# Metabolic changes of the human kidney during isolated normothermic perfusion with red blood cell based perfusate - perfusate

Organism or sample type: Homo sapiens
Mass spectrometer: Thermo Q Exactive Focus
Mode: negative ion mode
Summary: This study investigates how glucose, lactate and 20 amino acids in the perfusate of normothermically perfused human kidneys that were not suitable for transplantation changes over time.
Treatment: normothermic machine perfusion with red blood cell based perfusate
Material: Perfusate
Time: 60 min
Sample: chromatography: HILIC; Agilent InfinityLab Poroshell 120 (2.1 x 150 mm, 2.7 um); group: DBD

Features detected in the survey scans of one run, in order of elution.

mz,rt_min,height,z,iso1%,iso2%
308.098,10.44,4.4e4,-,-,-
405.136,10.44,3.8e4,-,-,-
72.993,10.44,3.2e4,-,-,-
244.055,10.45,3.8e4,-,-,-
119.070,10.46,4.3e4,-,-,-
186.077,10.47,9.6e4,-,-,-
259.091,10.47,5.5e4,-,-,-
157.050,10.48,1.5e5,-,-,-
173.093,10.48,4.1e4,-,-,-
175.013,10.48,3.3e4,-,-,-
214.039,10.48,4.3e4,-,-,-
194.038,10.49,5.2e4,-,-,-
304.052,10.49,1.1e5,-,-,-
119.053,10.49,8.6e4,-,-,-
292.016,10.49,6.0e4,-,-,-
90.047,10.50,6.7e4,-,-,-
182.068,10.50,3.4e4,-,-,-
122.032,10.51,4.4e4,-,-,-
301.061,10.54,9.1e4,-,-,-
271.102,10.56,7.3e4,-,-,-
217.108,10.57,2.5e5,1,11,-
215.039,10.57,1.3e5,-,-,-
91.031,10.58,3.4e4,-,-,-
152.044,10.60,1.3e5,-,-,-
417.147,10.60,1.7e5,1,19,-
283.113,10.60,1.2e5,-,-,-
212.065,10.60,1.1e5,-,-,-
143.915,10.61,4.2e4,-,-,-
122.032,10.61,3.9e4,-,-,-
99.006,10.63,2.7e5,-,-,-
439.129,10.63,3.0e4,-,-,-
147.021,10.65,1.4e5,-,-,-
153.032,10.65,3.4e4,-,-,-
215.092,10.65,3.2e4,-,-,-
158.993,10.66,3.1e4,-,-,-
152.986,10.67,4.6e4,-,-,-
100.985,10.68,4.3e4,-,-,-
353.148,10.69,4.6e4,-,-,-
187.108,10.70,2.6e5,1,9,-
416.144,10.70,9.6e4,-,-,-
208.934,10.70,3.4e4,-,-,-
119.001,10.70,3.8e4,-,-,-
189.012,10.70,3.3e4,-,-,-
413.170,10.71,5.5e4,-,-,-
230.039,10.71,3.9e4,-,-,-
196.902,10.71,3.7e4,-,-,-
555.153,10.72,6.9e4,1,33,-
96.986,10.72,3.7e4,-,-,-
157.014,10.72,3.5e4,-,-,-
98.972,10.72,7.9e4,-,-,-
173.045,10.72,7.3e4,-,-,-
328.016,10.73,8.3e4,1,19,-
143.035,10.73,7.3e4,-,-,-
233.103,10.73,3.9e4,-,-,-
290.036,10.73,3.8e4,-,-,-
331.062,10.73,3.7e4,-,-,-
280.103,10.73,3.1e4,-,-,-
189.076,10.73,7.1e4,-,-,-
122.032,10.73,4.5e4,-,-,-
91.031,10.73,3.1e4,-,-,-
142.979,10.74,5.9e4,-,-,-
219.087,10.74,3.9e4,-,-,-
159.030,10.75,5.8e4,-,-,-
123.027,10.75,5.5e4,-,-,-
203.092,10.75,5.0e4,-,-,-
201.076,10.75,3.8e4,-,-,-
249.986,10.75,3.8e4,-,-,-
144.030,10.75,3.7e4,-,-,-
248.989,10.75,3.0e4,-,-,-
235.953,10.75,1.6e5,-,-,-
148.024,10.75,1.3e5,-,-,-
143.071,10.75,6.0e4,-,-,-
263.113,10.75,5.2e4,-,-,-
203.056,10.76,1.3e5,-,-,-
191.056,10.76,9.0e4,-,-,-
237.949,10.76,4.2e4,-,-,-
249.098,10.76,3.6e4,-,-,-
217.071,10.76,3.5e4,-,-,-
125.900,10.76,3.0e4,-,-,-
231.087,10.77,4.2e4,-,-,-
203.067,10.77,3.4e4,-,-,-
281.027,10.77,2.3e5,1,9,9
175.024,10.77,1.9e5,-,-,-
187.024,10.77,6.1e4,-,-,-
175.016,10.77,5.2e4,-,-,-
292.114,10.77,5.1e4,-,-,-
284.919,10.77,4.3e4,-,-,-
244.939,10.77,3.9e4,-,-,-
307.140,10.77,3.3e4,-,-,-
230.067,10.77,3.1e4,-,-,-
139.016,10.78,1.9e5,-,-,-
190.018,10.78,9.9e4,-,-,-
202.012,10.78,5.8e4,-,-,-
299.024,10.78,5.7e4,-,-,-
389.038,10.78,3.9e4,-,-,-
202.945,10.78,3.8e4,-,-,-
184.061,10.78,3.6e4,-,-,-
355.088,10.78,3.4e4,-,-,-
161.913,10.78,3.3e4,-,-,-
205.035,10.78,2.2e5,1,8,-
